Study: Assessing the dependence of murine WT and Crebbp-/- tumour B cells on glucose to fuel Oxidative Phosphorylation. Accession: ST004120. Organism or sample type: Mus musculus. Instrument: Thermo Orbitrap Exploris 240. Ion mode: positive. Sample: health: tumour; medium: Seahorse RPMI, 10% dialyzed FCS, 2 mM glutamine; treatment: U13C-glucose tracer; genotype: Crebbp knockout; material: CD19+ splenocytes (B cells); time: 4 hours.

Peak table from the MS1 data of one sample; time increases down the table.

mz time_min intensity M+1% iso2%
242.118 2.55 1.9e5 - -
172.097 2.55 1.9e5 - -
226.107 2.55 1.9e5 - -
180.102 2.55 1.9e5 - -
225.123 2.55 1.8e5 - -
210.112 2.55 1.8e5 - -
112.076 2.55 1.8e5 - -
242.139 2.55 1.8e5 - -
208.097 2.55 1.6e5 - -
169.097 2.55 1.6e5 - -
288.217 2.55 1.5e5 - -
422.185 2.55 1.5e5 - -
202.107 2.55 1.5e5 - -
224.092 2.55 1.5e5 - -
224.128 2.55 1.4e5 - -
227.139 2.55 1.4e5 - -
207.065 2.55 1.3e5 - -
126.091 2.55 1.3e5 - -
342.202 2.55 1.3e5 - -
169.086 2.55 1.3e5 - -
188.128 2.55 1.3e5 - -
214.107 2.55 1.2e5 - -
216.123 2.55 1.2e5 - -
246.134 2.55 1.2e5 - -
199.096 2.55 1.2e5 - -
126.055 2.55 1.1e5 - -
318.155 2.55 1.1e5 - -
209.128 2.55 1.1e5 - -
167.118 2.55 1.1e5 - -
168.102 2.55 1.0e5 - -
284.295 2.55 1.0e5 - -
142.086 2.55 9.9e4 - -
195.113 2.55 9.6e4 - -
331.186 2.55 9.0e4 - -
166.086 2.55 9.0e4 - -
181.122 2.55 8.7e4 - -
240.123 2.55 8.6e4 - -
127.087 2.55 8.4e4 - -
320.170 2.55 8.4e4 - -
143.082 2.55 8.2e4 - -
314.269 2.55 8.1e4 - -
300.144 2.55 8.0e4 - -
374.181 2.55 7.9e4 - -
125.071 2.55 7.9e4 - -
329.280 2.55 7.6e4 - -
97.040 2.55 7.6e4 - -
278.139 2.55 7.5e4 - -
268.154 2.55 7.4e4 - -
216.159 2.55 7.2e4 - -
249.123 2.55 7.0e4 - -
200.128 2.55 6.8e4 - -
181.097 2.55 6.8e4 - -
186.112 2.55 6.2e4 - -
227.103 2.55 6.2e4 - -
272.186 2.55 5.9e4 - -
136.076 2.55 5.8e4 - -
340.358 2.55 5.7e4 - -
264.159 2.55 5.5e4 - -
188.092 2.56 9.1e5 - -
203.139 2.56 8.1e5 11 -
113.071 2.56 3.4e5 - -
139.050 2.56 2.8e5 - -
173.092 2.56 1.2e5 - -
302.196 2.56 1.1e5 - -
168.066 2.56 8.0e4 - -
283.165 2.56 7.9e4 - -
440.149 2.58 7.9e4 - -
194.118 2.59 8.1e5 - -
332.331 2.59 8.0e5 25 -
152.047 2.59 7.1e4 - -
246.170 2.61 3.0e5 - -
212.106 2.61 7.6e4 - -
168.113 2.61 6.2e4 - -
212.088 2.62 3.5e5 - -
212.085 2.62 9.8e4 - -
281.125 2.62 4.8e4 - -
194.085 2.64 9.5e5 - -
392.288 2.64 5.2e4 - -
299.258 2.64 5.0e4 - -
170.081 2.65 7.2e5 8 -
657.256 2.67 1.4e5 - -
340.619 2.67 6.3e4 - -
72.081 2.67 5.0e4 - -
547.700 2.67 4.7e4 - -
867.341 2.68 5.8e4 - -
339.621 2.70 3.2e5 - -
118.123 2.70 6.4e4 - -
658.248 2.72 7.0e4 - -
252.049 2.72 4.8e4 - -
273.144 2.72 4.8e4 - -
456.156 2.72 4.7e4 - -
656.253 2.73 5.2e5 - -
550.709 2.73 2.0e5 - -
251.054 2.73 6.6e4 - -
212.137 2.75 5.9e4 - -
186.124 2.76 4.9e5 - -
461.139 2.76 1.2e5 - -
467.147 2.76 8.0e4 - -
427.154 2.76 6.0e4 - -
206.102 2.76 5.1e4 - -
239.164 2.78 6.0e4 - -
656.754 2.79 6.0e4 - -
616.288 2.79 5.8e4 - -
445.667 2.81 1.2e5 - -
296.052 2.82 4.9e4 - -
447.161 2.84 1.6e5 - -
212.081 2.84 5.5e4 - -
551.708 2.86 6.3e4 - -
232.154 2.87 6.0e5 12 -
340.123 2.87 1.1e5 - -
150.113 2.89 9.4e4 - -
166.975 2.89 6.6e4 - -
536.141 2.89 5.6e4 - -
339.170 2.90 1.5e5 - -
212.089 2.92 3.3e5 - -
189.123 2.93 6.4e4 - -
421.174 2.93 4.8e4 - -
194.118 2.95 8.2e5 - -
551.211 2.95 1.1e5 - -
634.271 2.95 7.6e4 - -
220.118 2.98 9.9e5 10 -
180.066 2.98 2.0e5 - -
124.087 3.01 4.0e5 - -
101.071 3.01 3.5e5 - -
110.071 3.01 1.4e5 - -
140.082 3.01 8.7e4 - -
242.100 3.01 8.1e4 - -
179.126 3.01 6.1e4 - -
142.098 3.01 5.9e4 - -
111.092 3.01 4.7e4 - -
157.170 3.03 9.4e4 - -
216.066 3.03 6.7e4 - -
194.085 3.04 8.1e5 - -
212.052 3.04 6.0e4 - -
256.059 3.06 8.1e4 - -
103.087 3.07 7.0e5 - -
98.071 3.07 5.8e5 - -
101.071 3.07 1.9e5 - -
89.071 3.07 4.8e4 - -
194.085 3.10 8.3e5 - -
268.104 3.10 3.7e5 13 -
479.192 3.10 1.7e5 - -
273.121 3.10 1.5e5 - -
276.181 3.12 1.0e6 16 -
215.094 3.12 1.7e5 - -
484.209 3.12 8.4e4 - -
194.085 3.17 8.5e5 - -
178.123 3.17 4.2e5 - -
186.124 3.18 4.9e5 - -
229.143 3.20 5.0e4 - -
172.153 3.21 4.9e4 - -
426.182 3.21 4.9e4 - -
103.087 3.26 8.0e5 - -
98.071 3.26 6.3e5 - -
124.087 3.26 2.0e5 - -
101.071 3.26 1.6e5 - -
97.076 3.26 5.4e4 - -
136.062 3.28 1.2e5 - -
175.133 3.28 4.8e4 - -
641.685 3.29 4.6e4 - -
85.076 3.34 2.1e5 - -
103.087 3.34 1.8e5 - -
210.134 3.37 1.3e5 - -
551.708 3.38 5.0e4 - -
527.157 3.38 5.0e4 - -
186.124 3.40 4.7e5 - -
114.055 3.42 1.0e5 - -
171.111 3.42 6.7e4 - -
212.138 3.42 6.7e4 - -
194.085 3.43 9.0e5 - -
132.066 3.43 9.2e4 - -
175.108 3.43 6.6e4 - -
212.092 3.45 9.4e5 - -
114.066 3.45 2.4e5 - -
223.083 3.46 8.5e4 - -
413.683 3.46 4.9e4 - -
263.075 3.48 8.6e4 - -
325.154 3.48 8.3e4 - -
194.085 3.49 8.6e5 - -
258.120 3.49 1.0e5 - -
317.154 3.49 4.7e4 - -
271.227 3.51 5.6e4 - -
166.072 3.52 7.0e4 - -
434.167 3.54 5.4e4 - -
212.088 3.57 3.2e5 - -
194.118 3.59 8.9e5 - -
85.076 3.59 5.8e5 - -
98.071 3.59 4.5e5 - -
103.087 3.59 4.2e5 - -
189.073 3.62 2.4e5 - -
167.091 3.62 5.4e4 - -
340.619 3.63 5.0e4 - -
277.199 3.63 4.7e4 - -
377.174 3.66 1.6e5 - -
548.297 3.66 6.3e4 - -
120.081 3.68 4.9e5 10 -
404.185 3.70 5.4e4 - -
226.082 3.71 4.6e4 - -
212.088 3.73 3.5e5 - -
85.076 3.74 7.3e5 - -
103.087 3.74 4.3e5 - -
110.071 3.74 9.5e4 - -
140.082 3.74 5.5e4 - -
185.154 3.77 5.1e4 - -
285.185 3.79 4.8e4 - -
319.055 3.87 7.5e4 - -
228.232 3.88 5.0e4 - -
181.097 3.88 4.8e4 - -
117.102 3.93 6.4e4 - -
137.046 3.95 5.5e4 - -
88.076 3.98 2.5e5 - -
187.071 3.98 5.4e4 - -
147.092 4.02 9.9e5 - -
362.086 4.02 8.0e4 - -
72.081 4.02 5.3e4 - -
573.174 4.04 9.4e4 - -
578.191 4.05 6.2e4 - -
241.216 4.07 9.0e4 - -
511.108 4.07 6.7e4 - -
577.720 4.07 5.2e4 - -
215.094 4.08 1.6e5 - -
240.106 4.08 8.2e4 - -
283.070 4.08 6.4e4 - -
683.264 4.10 2.5e5 26 -
239.114 4.10 7.8e4 - -
233.115 4.10 7.3e4 - -
342.169 4.12 7.3e5 12 -
477.205 4.12 4.2e5 20 -
409.212 4.12 2.4e5 23 -
564.214 4.12 6.9e4 - -
688.293 4.12 6.1e4 - -
432.183 4.12 5.1e4 - -
123.040 4.12 4.9e4 - -
453.193 4.12 4.7e4 - -
261.088 4.13 1.0e6 9 6
194.118 4.13 8.5e5 - -
472.176 4.13 5.6e5 17 9
277.062 4.13 1.8e5 - -
499.187 4.13 1.3e5 - -
204.114 4.13 1.1e5 - -
661.282 4.13 6.9e4 - -
240.104 4.13 5.9e4 - -
710.275 4.15 1.2e5 - -
458.671 4.15 1.1e5 - -
228.098 4.15 9.9e4 - -
444.203 4.15 6.8e4 - -
439.186 4.15 6.8e4 - -
112.051 4.16 3.1e5 - -
452.190 4.16 2.4e5 - -
188.201 4.16 1.4e5 - -
262.165 4.16 1.0e5 - -
183.138 4.16 5.2e4 - -
144.102 4.18 6.1e4 - -
76.076 4.19 7.0e4 - -
212.089 4.21 3.3e5 - -
204.130 4.21 1.7e5 - -
217.107 4.21 5.4e4 - -
250.209 4.21 4.9e4 - -
194.085 4.22 9.6e5 - -
370.201 4.22 2.3e5 16 -
215.094 4.22 1.8e5 - -
267.232 4.22 5.3e4 - -
85.076 4.24 8.1e5 - -
98.071 4.24 6.0e5 - -
124.087 4.24 2.3e5 - -
101.071 4.24 1.6e5 - -
184.097 4.24 4.8e4 - -
230.117 4.24 4.8e4 - -
204.116 4.26 2.2e5 - -
80.037 4.26 6.7e4 - -
204.117 4.27 2.5e5 - -
212.107 4.29 6.2e4 - -
343.190 4.30 2.6e5 - -
279.159 4.30 7.6e4 - -
641.685 4.30 5.2e4 - -
186.124 4.32 5.4e5 - -
370.234 4.32 1.6e5 - -
515.316 4.32 6.3e4 - -
183.138 4.32 5.4e4 - -
203.085 4.32 5.3e4 - -
512.416 4.32 5.0e4 - -
194.084 4.33 9.5e5 - -
133.105 4.35 4.1e5 - -
130.050 4.35 8.9e4 - -
119.070 4.35 5.9e4 - -
222.107 4.38 1.1e5 - -
212.106 4.38 1.1e5 - -
185.154 4.38 5.5e4 - -
87.100 4.40 6.2e4 - -
72.081 4.40 5.9e4 - -
331.186 4.40 4.6e4 - -
194.117 4.41 9.0e5 - -
212.088 4.41 3.8e5 - -
215.094 4.41 1.8e5 - -
97.991 4.41 8.4e4 - -
139.018 4.41 5.8e4 - -
478.171 4.41 5.5e4 - -
209.128 4.41 5.1e4 - -
199.097 4.41 4.8e4 - -
300.253 4.41 4.7e4 - -
420.332 4.43 4.7e4 - -
221.115 4.44 1.6e5 - -
207.131 4.44 5.8e4 - -
204.132 4.46 1.3e5 - -
85.029 4.46 1.2e5 - -
269.247 4.46 8.8e4 - -
148.060 4.46 5.2e4 - -
204.129 4.47 4.3e5 11 108
212.090 4.47 3.2e5 - -
179.005 4.47 6.2e4 - -
309.181 4.47 5.3e4 - -
527.157 4.47 5.0e4 - -
162.076 4.49 2.6e5 - -
226.159 4.49 8.7e4 - -
226.993 4.49 5.8e4 - -
175.133 4.49 4.9e4 - -
182.081 4.49 4.9e4 - -
145.050 4.50 7.1e4 - -
295.227 4.50 5.0e4 - -
645.127 4.52 8.0e4 - -
283.263 4.52 5.8e4 - -
456.270 4.52 4.6e4 - -
101.071 4.54 4.2e5 - -
126.103 4.54 2.3e5 - -
111.092 4.54 8.5e4 - -
89.071 4.54 5.5e4 - -
204.117 4.55 4.5e5 - -
204.118 4.55 3.4e5 - -
204.164 4.55 1.1e5 - -
204.086 4.55 7.2e4 - -
212.137 4.55 6.5e4 - -
204.138 4.55 5.8e4 - -
229.143 4.55 5.6e4 - -
211.133 4.55 4.8e4 - -
124.087 4.57 5.0e5 - -
110.071 4.57 1.6e5 - -
187.096 4.57 5.6e4 - -
194.118 4.58 8.7e5 11 -
215.094 4.58 1.5e5 - -
380.337 4.58 5.9e4 - -
258.206 4.58 5.1e4 - -
204.130 4.60 3.5e5 - -
204.135 4.60 8.8e4 - -
467.147 4.60 5.0e4 - -
316.069 4.61 7.8e4 - -
242.223 4.61 7.7e4 - -
265.216 4.61 4.6e4 - -
229.199 4.63 5.8e4 - -
253.216 4.63 5.7e4 - -
612.181 4.64 1.0e5 57 -
215.094 4.67 1.8e5 - -
84.081 4.67 6.3e4 - -
132.099 4.67 5.0e4 - -
300.202 4.67 4.9e4 - -
212.088 4.69 3.4e5 - -
119.083 4.69 1.6e5 - -
189.087 4.69 1.2e5 - -
253.180 4.69 5.0e4 - -
242.158 4.69 5.0e4 - -
371.237 4.69 5.0e4 - -
194.084 4.71 9.9e5 - -
212.090 4.71 3.4e5 - -
514.312 4.71 2.5e5 25 -
343.190 4.72 3.1e5 14 -
240.109 4.72 1.2e5 - -
212.054 4.72 4.8e4 - -
262.091 4.74 1.5e5 - -
371.204 4.74 1.4e5 - -
343.173 4.74 8.0e4 - -
257.136 4.74 4.8e4 - -
211.144 4.75 4.7e4 - -
103.050 4.77 1.4e5 - -
259.081 4.77 5.4e4 - -
164.092 4.81 6.8e4 - -
150.128 4.85 4.8e5 - -
318.155 4.86 6.0e4 - -
212.108 4.86 5.9e4 - -
194.085 4.89 9.1e5 - -
197.154 4.94 5.7e4 - -
532.269 4.94 4.8e4 - -
103.087 4.96 1.7e5 - -
212.090 4.97 4.0e5 - -
133.032 4.97 2.4e5 - -
361.146 4.97 1.9e5 16 -
188.128 4.99 4.7e4 - -
100.078 5.02 9.7e4 - -
224.092 5.02 6.7e4 - -
166.975 5.03 5.6e4 - -
194.085 5.05 1.0e6 - -
85.076 5.05 6.4e5 - -
249.153 5.05 5.2e5 8 -
103.087 5.05 4.7e5 - -
140.082 5.05 4.7e4 - -
215.094 5.06 1.8e5 - -
434.039 5.06 1.0e5 - -
421.174 5.06 4.9e4 - -
194.118 5.08 9.3e5 - -
551.211 5.08 8.3e4 - -
277.199 5.08 5.8e4 - -
176.128 5.09 7.8e4 - -
